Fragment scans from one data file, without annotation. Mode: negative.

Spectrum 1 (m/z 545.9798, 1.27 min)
78.9577;100 92.9268;9 94.9241;6 96.9588;3 96.9681;16 134.0456;31 158.9249;39 176.9355;10 211.0018;9 260.8898;3 272.9568;4 312.9476;14 328.0509;12 346.0525;14 408.0123;4 426.0254;15 429.9957;4 448.0045;11

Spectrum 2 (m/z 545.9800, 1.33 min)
78.9577;100 92.9269;11 94.9242;7 96.9681;15 134.0457;28 158.9250;34 176.9356;9 210.9986;9 260.8882;3 272.9581;4 312.9482;12 318.8519;3 328.0510;9 346.0540;14 408.0111;4 426.0257;14 429.9888;5 448.0046;11

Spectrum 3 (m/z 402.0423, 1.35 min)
78.9577;100 92.9270;2 96.9589;2 96.9681;8 110.0346;4 111.0189;27 150.0415;17 158.9251;65 174.9787;2 176.9351;2 192.9898;2 272.9581;10 282.0845;6 290.9655;2 305.0199;3 323.0281;2 384.0019;2 384.9805;4

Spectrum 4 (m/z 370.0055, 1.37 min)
59.0126;7 73.0286;3 78.9577;58 92.9269;13 94.9242;9 96.9210;4 96.9681;100 103.0390;5 130.0854;15 168.0447;26 198.9157;14 216.9287;5 228.0027;2 238.9098;10 250.0462;6 260.8836;3 288.0039;4 309.8105;2

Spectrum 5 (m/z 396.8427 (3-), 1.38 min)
92.9270;26 94.9243;27 96.9588;8 96.9682;59 116.9271;9 128.0345;11 130.0856;94 138.9144;19 154.9274;15 156.9245;85 219.0778;12 236.8649;11 237.0910;10 260.8927;12 278.8558;13 280.8574;14 322.8471;100 340.8545;29

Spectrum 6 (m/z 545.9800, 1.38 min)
78.9577;100 92.9268;16 94.9242;8 96.9681;15 134.0457;29 158.9251;33 168.0449;4 176.9361;8 210.9991;10 260.8896;6 272.9578;4 312.9492;14 328.0440;10 346.0535;11 408.0120;5 426.0177;13 429.9905;6 448.0060;11

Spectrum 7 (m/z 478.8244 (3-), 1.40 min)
128.0345;4 168.0449;4 180.9068;4 198.9159;4 236.8644;3 238.8990;4 260.8855;8 282.8523;6 300.8356;4 322.8471;47 340.8466;22 344.8274;10 362.8322;14 384.8171;9 400.7928;3 404.7830;5 424.7925;100 442.8003;18

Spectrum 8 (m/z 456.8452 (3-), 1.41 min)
94.9234;11 96.9589;49 96.9681;100 128.0348;61 146.0453;10 180.9067;17 198.9167;84 216.9266;47 238.9005;13 260.8882;13 282.8534;15 300.8665;87 318.8765;34 322.8417;66 340.8478;60 344.8278;11 402.8174;75 420.8271;18

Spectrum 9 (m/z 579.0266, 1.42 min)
78.9576;100 92.9267;12 94.9241;9 96.9681;29 111.0187;41 116.9270;3 158.9249;74 174.9806;3 192.9890;5 210.9992;3 254.9913;14 272.9577;14 290.9648;3 305.0187;8 323.0271;17 384.8192;5 384.9872;9 402.9982;26

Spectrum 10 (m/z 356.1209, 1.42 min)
59.0127;4 78.9577;36 79.9560;2 89.0230;100 92.9269;6 94.9242;29 96.9210;3 96.9588;8 96.9681;8 116.9268;13 117.0184;5 134.0458;4 176.9097;3 237.0914;40 260.8877;13 278.8560;6 280.8569;3 302.8354;2

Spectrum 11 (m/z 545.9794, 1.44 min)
78.9578;100 92.9270;10 94.9242;6 96.9681;16 134.0460;30 158.9233;33 176.9361;10 180.9068;3 210.9991;8 260.8882;3 272.9579;4 312.9492;13 328.0470;9 346.0552;12 408.0121;4 426.0182;14 429.9922;5 448.0063;10

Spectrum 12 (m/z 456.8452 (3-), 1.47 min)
94.9241;11 96.9589;53 96.9681;100 128.0346;66 146.0447;12 180.9064;21 198.9163;82 216.9297;43 238.9003;12 260.8921;11 282.8532;16 300.8654;85 318.8743;35 322.8410;65 340.8474;57 344.8265;10 402.8168;73 420.8269;20

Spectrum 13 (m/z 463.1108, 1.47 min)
59.0126;7 78.9577;100 92.9268;13 94.9242;9 96.9589;29 96.9681;29 102.0180;6 130.0645;8 134.0458;8 183.0916;6 200.9526;11 201.1023;6 210.9997;11 217.0972;9 245.0915;68 312.9493;8 365.1352;16 384.8181;33

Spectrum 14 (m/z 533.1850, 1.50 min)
78.9578;13 92.9269;8 94.9242;5 96.9589;2 96.9681;5 134.0457;100 135.0502;3 158.9251;2 198.9161;2 216.9253;1 266.0901;2 290.8157;1 300.8650;2 309.8164;1 318.8734;2 322.8032;2 384.8163;8 442.7767;3

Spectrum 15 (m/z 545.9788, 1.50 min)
78.9577;100 92.9269;9 94.9240;5 96.9589;3 96.9680;15 134.0457;32 158.9250;33 176.9354;8 211.0025;9 272.9573;4 280.8569;3 312.9482;13 328.0443;9 346.0538;12 408.0149;4 426.0196;12 429.9917;5 448.0060;11

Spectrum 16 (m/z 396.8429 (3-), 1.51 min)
92.9270;47 94.9233;15 96.9589;9 96.9681;58 116.9275;12 128.0331;9 130.0857;54 134.0460;15 138.9128;19 154.9264;10 156.9247;81 198.9168;10 260.8882;13 276.8627;9 280.8516;11 322.8477;100 340.8552;32 360.8078;8

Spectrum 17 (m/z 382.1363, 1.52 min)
59.0127;4 71.0492;4 78.9576;55 92.9268;12 94.9242;3 96.9680;13 114.0546;4 115.0389;100 116.0416;2 116.9270;3 124.0061;3 128.0346;2 134.0457;21 158.9251;4 164.0711;3 200.9525;2 260.8927;3 322.8468;2

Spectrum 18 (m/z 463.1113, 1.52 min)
78.9577;100 92.9268;9 94.9242;7 96.9589;38 96.9681;42 102.0181;8 130.0644;8 134.0457;17 158.0592;9 180.9073;7 183.0919;9 200.9529;10 210.9989;15 217.0970;14 245.0912;81 312.9481;9 365.1349;21 384.8179;30

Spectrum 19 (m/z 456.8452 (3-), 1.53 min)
94.9243;8 96.9589;50 96.9681;100 128.0347;43 180.9065;15 198.9164;77 216.9300;40 238.8998;13 260.8882;10 282.8526;13 300.8654;87 318.8744;37 322.8411;58 328.0592;10 340.8475;57 344.8268;9 402.8171;66 420.8277;16

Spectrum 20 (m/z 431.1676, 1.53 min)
59.0127;3 72.0077;11 78.9577;13 92.9269;8 94.9243;6 96.9681;2 115.0390;1 116.9270;2 134.0457;5 147.0448;39 148.0471;2 164.0711;100 165.0738;4 186.8646;1 260.8876;4 300.8426;2 301.0219;1 318.8489;1

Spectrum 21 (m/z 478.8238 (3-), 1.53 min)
134.0457;3 180.9061;4 198.9161;4 232.9760;4 238.9007;3 260.8791;7 282.8526;8 322.8469;49 340.8468;24 344.8267;8 350.0970;3 362.8326;13 380.8292;3 384.8154;8 400.7961;5 404.7847;3 424.7924;100 442.7997;19

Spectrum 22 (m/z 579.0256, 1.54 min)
78.9576;100 92.9266;8 94.9241;6 96.9679;27 111.0186;38 116.9270;3 134.0457;2 158.9248;63 192.9893;4 210.9992;4 237.0916;3 254.9913;13 272.9576;13 305.0186;8 323.0271;16 384.8170;5 384.9874;9 402.9972;24

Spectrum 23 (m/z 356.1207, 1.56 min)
59.0127;1 78.9577;16 89.0230;100 90.0260;2 92.9269;2 94.9242;10 96.9592;3 96.9683;4 116.9270;5 134.0454;3 148.9095;1 162.9246;2 176.9097;2 190.8599;1 220.9312;2 237.0912;15 260.8817;4 278.8573;2

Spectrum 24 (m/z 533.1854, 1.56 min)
78.9577;11 92.9271;5 94.9241;3 96.9589;2 96.9680;3 128.0346;1 134.0457;100 135.0500;3 158.9251;1 198.9161;1 266.0901;2 290.8157;1 300.8650;2 307.8181;1 309.8164;1 322.8032;2 384.8179;5 442.7782;2

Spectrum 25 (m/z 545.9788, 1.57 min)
78.9577;100 92.9268;5 96.9681;14 134.0458;30 158.9251;31 176.9355;8 180.9068;3 210.9991;9 260.8882;3 272.9572;4 312.9484;15 328.0458;10 344.8271;6 346.0535;12 408.0126;4 426.0172;12 429.9906;5 448.0061;9

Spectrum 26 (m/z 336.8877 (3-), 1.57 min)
78.9577;64 89.0202;5 92.9270;6 96.9209;5 96.9589;74 96.9681;100 180.9064;8 198.9160;62 216.9277;29 230.9638;2 255.2312;8 260.8888;2 276.8627;2 278.8565;5 280.8568;2 282.8569;6 300.8642;42 318.8721;4

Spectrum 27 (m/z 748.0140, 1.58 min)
78.9578;100 92.9274;20 94.9232;10 96.9681;16 134.0457;10 164.0711;10 180.9068;7 198.9165;25 216.9253;7 238.9126;9 240.9269;21 262.9084;15 280.8569;6 282.0379;15 301.0051;8 312.9485;9 401.9927;21 424.9712;7

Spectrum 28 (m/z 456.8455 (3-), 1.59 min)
94.9242;8 96.9589;50 96.9681;100 128.0345;27 180.9063;18 198.9161;70 216.9296;44 238.9000;12 282.8533;16 300.8649;82 318.8733;30 322.8405;64 328.0598;9 340.8468;60 344.8291;8 384.8004;8 402.8164;72 420.8271;16

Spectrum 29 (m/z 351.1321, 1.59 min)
72.0078;10 78.9578;16 87.0075;6 92.9270;26 94.9244;9 96.9590;5 96.9682;9 100.0031;3 111.0192;4 123.0554;2 147.0447;41 148.0471;2 154.9264;2 164.0711;100 165.0733;4 185.0569;7 186.8660;5 234.8679;5

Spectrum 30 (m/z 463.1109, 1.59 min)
59.0127;4 78.9577;100 92.9269;6 96.9589;17 96.9681;27 134.0457;10 150.0415;6 164.0710;7 180.9066;7 200.9534;9 210.9991;17 217.0969;5 245.0916;40 260.8902;6 280.8569;5 312.9482;11 365.1355;10 384.8188;24

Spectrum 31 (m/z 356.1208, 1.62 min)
59.0127;2 78.9578;25 89.0230;100 90.0260;2 92.9269;3 94.9242;17 96.9591;5 96.9683;6 116.9271;7 134.0465;3 176.9097;2 190.8628;2 216.7676;2 237.0911;22 260.8878;7 278.8564;3 280.8569;2 302.8354;2

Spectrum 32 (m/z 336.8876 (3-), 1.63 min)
78.9577;66 89.0201;5 92.9268;8 96.9211;4 96.9589;73 96.9681;100 156.9241;2 180.9061;8 198.9158;64 216.9308;29 230.9620;2 255.2313;10 260.8882;2 278.8564;6 280.8554;3 282.8573;5 300.8640;42 318.8719;4

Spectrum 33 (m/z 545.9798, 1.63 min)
78.9577;100 92.9271;5 96.9589;4 96.9680;15 134.0456;28 158.9250;31 164.0716;5 176.9353;8 211.0021;8 260.8886;6 312.9487;14 328.0454;7 344.8257;12 346.0537;10 408.0144;4 426.0169;12 429.9898;4 448.0063;9

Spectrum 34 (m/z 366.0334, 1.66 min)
59.0127;5 72.0077;7 74.0234;5 78.9577;37 87.0074;4 96.9681;100 102.0180;6 130.0649;11 147.0448;13 158.0595;8 164.0709;53 183.0915;7 201.1023;5 217.0970;7 224.0270;5 245.0913;26 246.0967;6 284.0312;8

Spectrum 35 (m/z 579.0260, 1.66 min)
78.9576;100 92.9268;8 94.9242;6 96.9589;4 96.9679;30 111.0186;37 134.0457;5 158.9248;71 164.0711;5 192.9893;4 210.9992;3 254.9910;13 272.9573;15 301.0163;4 305.0189;8 323.0270;15 384.9896;7 402.9973;27

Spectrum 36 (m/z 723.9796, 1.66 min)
78.9576;39 92.9269;18 94.9242;12 96.9681;11 115.9558;4 134.0457;7 164.0711;13 218.1446;4 226.1221;4 292.8112;66 301.0219;7 309.8153;52 310.8185;27 324.7981;100 324.8426;6 352.8274;7 426.8582;4 558.8918;29

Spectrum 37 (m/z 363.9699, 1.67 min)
59.0127;3 72.0078;4 78.9577;51 94.9240;6 96.9681;100 116.9270;2 116.9718;3 124.0058;7 130.0647;2 134.0457;3 147.0446;16 158.0597;2 164.0709;54 165.0751;2 176.9116;16 200.9554;9 222.0310;17 245.0908;8

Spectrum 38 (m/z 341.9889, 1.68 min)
59.0127;3 72.9918;3 75.0077;15 78.9578;44 92.9269;3 94.9234;6 96.9210;3 96.9589;14 96.9683;100 136.9169;30 147.0431;9 149.0461;2 154.9270;77 158.9229;2 164.0713;63 200.9525;3 222.0284;29 260.8895;7

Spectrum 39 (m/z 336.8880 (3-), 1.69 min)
78.9577;67 89.0199;5 92.9269;12 96.9209;5 96.9589;75 96.9681;100 125.0339;3 126.0380;2 164.0710;4 180.9070;9 198.9163;63 216.9280;28 255.2324;10 278.8572;7 280.8561;3 282.8529;5 300.8650;45 318.8736;4

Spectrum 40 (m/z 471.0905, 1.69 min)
72.0079;3 78.9577;34 87.0074;2 92.9270;8 94.9241;4 96.9210;2 96.9681;100 147.0445;14 164.0709;70 165.0749;5 185.0570;2 260.8882;2 266.0196;3 284.0312;14 300.8425;2 318.8489;2 351.1313;3 358.8003;2

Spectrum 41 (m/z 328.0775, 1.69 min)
59.0128;9 61.9872;11 72.0078;6 78.9578;29 92.9269;13 96.9682;11 128.0348;3 134.0458;46 135.0504;13 147.0447;22 150.0158;5 164.0711;100 165.0731;5 167.0420;3 181.0584;6 238.0823;5 246.0740;4 324.7980;4

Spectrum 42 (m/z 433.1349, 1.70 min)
72.0078;7 78.9578;18 87.0076;4 92.9271;3 94.9242;2 96.9683;4 134.0457;1 147.0447;24 148.0474;4 158.9250;3 164.0711;100 165.0731;11 186.8656;2 188.8649;3 246.0748;2 260.8836;2 322.8462;2 351.1322;4

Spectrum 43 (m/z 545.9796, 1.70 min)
78.9578;100 92.9269;5 96.9682;15 134.0458;27 158.9253;28 164.0714;13 176.9359;8 210.9994;7 260.8884;6 272.9581;4 280.8569;4 312.9476;13 328.0457;8 344.8264;15 346.0533;11 362.8401;5 426.0188;12 448.0068;8

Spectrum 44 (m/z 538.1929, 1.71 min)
72.0078;6 78.9578;12 92.9269;5 94.9232;2 96.9680;2 147.0448;23 148.0471;1 164.0711;100 165.0728;5 186.8649;3 230.8528;2 234.8656;1 247.8580;2 260.8882;2 272.8656;2 347.8993;2 351.1333;9

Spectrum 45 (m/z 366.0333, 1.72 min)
72.0077;8 74.0234;4 78.9577;39 87.0074;4 96.9681;100 130.0646;8 134.0456;5 147.0446;18 158.0594;6 164.0709;68 178.9085;6 183.0918;6 201.1024;4 217.0969;5 224.0263;5 245.0907;19 246.0965;4 284.0310;8

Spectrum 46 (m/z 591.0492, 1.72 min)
59.0127;5 78.9577;100 87.0074;5 92.9271;12 94.9242;7 96.9589;6 96.9681;27 134.0457;9 146.0600;7 147.0445;19 164.0711;72 165.0751;5 238.9087;11 260.8927;80 301.0107;4 384.8175;5 389.9494;9 407.9619;13

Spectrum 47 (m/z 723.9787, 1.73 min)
78.9577;14 92.9269;8 96.9589;3 96.9681;4 134.0457;4 164.0709;14 230.8528;3 292.8118;59 309.8103;39 310.8202;19 324.7546;3 324.7990;100 351.8264;6 352.8345;4 364.8286;3 426.8582;5 558.8964;31 559.9024;4

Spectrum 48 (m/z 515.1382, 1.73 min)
72.0079;5 78.9578;26 92.9269;7 94.9243;5 96.9681;7 134.0457;3 147.0451;23 154.9264;2 164.0713;100 165.0732;7 230.8566;3 246.0743;5 247.8575;5 271.8577;3 272.8662;3 322.8487;5 351.1338;6 424.7951;6

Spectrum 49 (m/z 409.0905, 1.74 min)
59.0127;3 72.0077;3 78.9577;14 87.0074;1 92.9269;6 94.9243;3 96.9682;3 147.0447;17 148.0471;1 158.9253;3 164.0711;100 165.0732;4 185.0570;2 186.8646;2 222.0280;36 223.0331;1 234.8695;1 260.8882;1

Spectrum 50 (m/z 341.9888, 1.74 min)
59.0127;3 72.0077;2 72.9918;3 75.0076;12 78.9578;41 94.9245;5 96.9210;3 96.9589;16 96.9681;100 136.9169;34 147.0432;12 149.0461;3 154.0605;2 154.9269;87 158.9251;2 164.0712;67 165.0737;4 222.0283;30

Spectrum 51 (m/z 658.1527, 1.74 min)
72.0082;7 78.9577;17 92.9268;6 94.9242;4 96.9599;3 96.9681;12 128.0346;2 134.0457;2 147.0446;22 164.0711;100 165.0735;6 224.0269;2 284.0315;2 301.0331;3 306.0107;14 324.7986;2 351.1322;7 493.0750;2

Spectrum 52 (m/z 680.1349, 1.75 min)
72.0082;7 78.9532;2 78.9577;13 92.9269;5 94.9242;3 96.9589;3 96.9680;5 147.0443;23 148.0471;2 164.0708;100 165.0746;7 222.0281;2 224.0269;3 287.9987;2 306.0116;11 309.8164;3 351.1322;6 493.0750;2

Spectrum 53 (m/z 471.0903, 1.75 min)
72.0076;3 78.9577;27 87.0074;1 92.9269;4 94.9242;2 96.9212;2 96.9681;100 147.0447;15 148.0471;1 164.0711;70 165.0729;4 266.0209;3 284.0317;14 306.0056;1 351.1347;3

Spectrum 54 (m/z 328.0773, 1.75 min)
59.0128;7 61.9871;7 72.0077;5 78.9578;29 92.9270;9 96.9681;11 128.0345;4 134.0458;31 135.0507;6 147.0447;23 150.0155;4 164.0711;100 165.0752;5 167.0435;4 181.0582;7 207.0375;4 238.0814;5 246.0746;4

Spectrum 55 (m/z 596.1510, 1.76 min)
72.0076;4 78.9577;13 92.9270;6 94.9242;3 96.9589;2 96.9680;4 147.0446;16 164.0711;100 165.0731;5 222.0278;27 222.0530;1 237.0916;3 246.0748;3 292.8090;4 309.8105;3 324.7985;7 351.1329;6 384.8256;1

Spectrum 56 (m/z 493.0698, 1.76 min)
59.0127;1 72.0078;10 78.9578;14 92.9269;2 96.9681;3 116.9270;1 134.0457;2 147.0447;27 148.0471;2 158.9251;1 164.0711;100 165.0731;7 224.0271;3 246.0748;1 288.0026;4 306.0120;9 324.7986;2 351.1318;2

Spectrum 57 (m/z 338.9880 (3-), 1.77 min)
78.9576;69 88.0393;60 92.9269;11 94.9240;17 96.9589;21 96.9681;100 116.9270;16 128.0345;7 143.0455;10 146.0807;24 158.9247;12 164.0714;11 176.9343;9 185.9494;9 218.1027;48 219.1055;6 241.0114;33 338.9894;10

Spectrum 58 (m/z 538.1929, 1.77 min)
72.0077;6 78.9577;6 92.9270;3 94.9242;1 96.9684;1 147.0448;23 148.0475;2 164.0711;100 165.0733;5 186.8645;2 230.8528;1 247.8580;1 260.8888;1 272.8661;1 351.1330;7

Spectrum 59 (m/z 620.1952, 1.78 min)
72.0077;6 78.9578;23 92.9269;3 94.9242;3 96.9589;2 96.9681;5 134.0457;2 147.0449;24 158.9256;6 164.0712;100 165.0735;6 230.8528;3 247.8580;2 248.8665;2 272.9581;2 292.8118;2 324.7986;4 351.1334;10

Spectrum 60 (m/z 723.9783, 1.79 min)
78.9585;12 92.9269;6 94.9242;4 96.9589;3 96.9681;4 134.0457;5 147.0428;3 164.0710;15 230.8566;3 292.8111;53 309.8156;44 310.8193;22 324.7985;100 351.8264;6 352.8345;4 382.8397;4 426.8582;5 558.8951;33

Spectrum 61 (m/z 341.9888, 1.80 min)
59.0127;3 75.0073;8 78.9576;46 94.9241;6 96.9210;2 96.9589;19 96.9681;100 136.9166;37 147.0449;11 149.0461;3 154.9265;86 158.9251;3 164.0709;68 165.0751;4 200.9556;2 222.0276;31 260.8927;3 284.0315;2

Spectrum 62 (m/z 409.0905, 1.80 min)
59.0127;4 72.0077;4 78.9578;15 87.0074;2 92.9269;6 94.9241;3 96.9683;3 147.0447;15 158.9249;3 164.0711;100 165.0733;4 185.0543;1 222.0280;31 223.0331;2 234.8656;2 246.0748;2 278.8566;1 301.0219;1

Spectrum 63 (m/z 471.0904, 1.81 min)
59.0127;1 72.0082;4 78.9577;32 87.0074;2 92.9268;6 94.9241;3 96.9210;2 96.9681;100 147.0447;15 164.0710;70 165.0727;4 185.0570;2 260.8882;1 266.0207;3 284.0319;14 300.8369;2 306.0056;1 351.1331;2

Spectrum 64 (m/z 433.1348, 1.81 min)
72.0078;6 78.9578;16 87.0074;3 92.9269;2 96.9683;4 125.0339;2 128.0346;1 147.0447;25 148.0471;2 158.9249;3 164.0711;100 165.0730;8 186.8646;1 188.8645;3 300.8201;2 322.8468;2 334.9926;2 351.1355;4

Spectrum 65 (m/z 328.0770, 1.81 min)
59.0128;10 61.9871;5 72.0078;6 78.9578;34 92.9271;9 96.9683;14 128.0347;3 134.0458;30 135.0505;8 147.0448;19 150.0157;5 164.0711;100 165.0731;8 181.0583;6 238.0782;5 246.0746;4 309.8113;3 324.7990;4

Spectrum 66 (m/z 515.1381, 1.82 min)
72.0077;4 78.9576;33 92.9268;8 94.9242;5 96.9680;7 147.0444;25 164.0709;100 165.0752;7 230.8564;6 247.8564;8 248.8201;4 260.8927;4 271.8577;4 272.8662;4 278.8566;4 322.8468;5 351.1339;7 424.7923;8

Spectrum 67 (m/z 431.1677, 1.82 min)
59.0127;2 72.0077;10 78.9578;15 87.0074;1 92.9268;4 94.9242;2 96.9681;4 116.9270;1 124.0061;2 128.0346;1 134.0457;4 147.0448;41 148.0471;1 164.0711;100 165.0733;4 186.8649;5 260.8882;2 318.8428;1

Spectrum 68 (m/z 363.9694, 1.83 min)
59.0127;9 72.0076;6 78.9577;62 92.9269;3 94.9242;10 96.9682;100 110.0346;3 116.9270;4 116.9716;6 124.0064;10 134.0457;4 147.0448;21 164.0712;78 165.0729;5 176.9122;18 200.9529;14 222.0281;22 306.0114;3

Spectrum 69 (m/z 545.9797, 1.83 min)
78.9576;100 92.9269;5 94.9242;5 96.9681;14 134.0454;28 158.9247;31 164.0710;14 176.9355;8 211.0022;9 260.8888;8 280.8610;8 312.9471;12 328.0458;8 344.8275;10 346.0528;10 426.0265;11 429.9901;5 448.0060;7

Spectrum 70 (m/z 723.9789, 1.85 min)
78.9578;26 92.9269;11 94.9232;10 96.9681;7 128.0346;5 134.0457;7 164.0711;8 218.0685;7 230.8528;7 279.1417;4 292.8113;53 301.0163;6 309.8096;48 310.8207;21 324.7988;100 351.8264;7 426.8582;5 558.8961;35

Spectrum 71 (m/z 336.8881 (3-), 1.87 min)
78.9576;70 88.0393;12 89.0198;8 92.9268;10 94.9241;9 96.9210;6 96.9589;68 96.9681;100 125.0337;4 180.9068;7 198.9161;59 216.9275;26 218.1028;12 255.2318;17 278.8578;6 282.8538;5 300.8648;42 318.8725;4

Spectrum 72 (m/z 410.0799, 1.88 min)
59.0126;13 72.0084;3 78.9576;46 87.0074;3 92.9267;9 94.9241;8 96.9680;12 116.9283;2 134.0457;5 141.0155;4 147.0444;17 154.9263;6 158.9248;8 164.0707;100 165.0747;7 186.8646;4 222.0281;4 246.0736;6

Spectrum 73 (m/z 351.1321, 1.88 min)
72.0078;9 74.0235;2 78.9578;9 87.0076;5 92.9271;11 94.9243;4 96.9589;2 96.9683;5 100.0030;3 123.0554;2 128.0345;3 143.0454;3 147.0448;42 164.0711;100 165.0730;3 185.0567;5 186.8653;3 234.8673;2

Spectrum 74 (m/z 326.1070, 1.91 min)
59.0127;8 72.0077;1 78.9577;15 92.9269;2 94.9242;1 96.9589;1 96.9681;4 101.0231;4 124.0061;2 134.0457;100 135.0505;3 147.0446;8 164.0710;30 165.0729;1 167.0439;2 236.0642;2 243.8604;1 266.0901;2

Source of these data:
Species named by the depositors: Rattus norvegicus
Acquired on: Thermo Q Exactive HF-X Orbitrap
Preparation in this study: Cells washed with PBS, quenched in methanol, extracted with methanol:water 4:1 by freeze-thaw, reconstituted in methanol:water 7:3. HSS T3 reversed-phase UPLC, Q Exactive HF-X, positive and negative ESI, full scan m/z 75-1000 with data-dependent MS2.
Sample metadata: method: negative ion mode, reversed phase HSS T3; material: Rat H9C2 cell line; chromatography: Reversed phase; ACQUITY UPLC HSS T3 (100 x 2.1mm,1.8um)
Data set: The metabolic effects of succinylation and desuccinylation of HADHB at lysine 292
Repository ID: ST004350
